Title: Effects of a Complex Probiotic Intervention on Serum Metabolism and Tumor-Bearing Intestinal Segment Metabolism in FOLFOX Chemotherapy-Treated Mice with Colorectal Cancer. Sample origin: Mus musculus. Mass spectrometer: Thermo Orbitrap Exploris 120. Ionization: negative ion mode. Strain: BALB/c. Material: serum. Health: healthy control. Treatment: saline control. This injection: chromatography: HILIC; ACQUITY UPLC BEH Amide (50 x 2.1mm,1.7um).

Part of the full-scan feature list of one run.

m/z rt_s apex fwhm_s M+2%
86.396 35 5.4e5 3 -
580.500 35 5.3e5 5 -
267.071 35 5.1e5 5 -
553.481 35 2.7e5 3 -
86.620 35 2.7e5 3 -
592.465 35 2.4e5 6 -
281.238 35 2.4e5 3 -
187.097 35 2.3e5 3 -
900.556 36 1.8e6 6 -
93.621 36 1.4e6 3 -
80.279 36 1.2e6 3 -
838.557 36 1.2e6 3 -
83.170 36 6.8e5 5 -
732.494 36 6.4e5 3 -
766.572 36 5.9e5 5 -
80.391 36 5.3e5 3 -
145.086 36 5.0e5 4 -
86.732 36 4.8e5 5 -
194.048 36 4.8e5 5 -
786.504 36 4.2e5 9 -
941.582 36 3.6e5 4 -
83.281 36 3.5e5 4 -
720.494 36 8.8e5 5 -
788.517 36 8.2e5 5 -
93.733 36 6.8e5 3 -
254.175 36 6.2e5 7 -
734.509 36 6.0e5 5 -
83.618 36 5.4e5 5 -
262.144 36 4.5e5 5 -
94.068 36 4.2e5 3 -
365.195 36 3.9e5 11 -
565.445 36 3.8e5 9 -
466.360 36 3.3e5 7 -
708.493 36 3.1e5 3 -
304.077 36 2.7e5 3 -
239.059 36 2.5e5 5 -
240.159 37 1.2e6 6 -
91.066 37 1.0e6 5 -
132.074 37 7.2e5 17 -
794.534 37 6.0e5 7 -
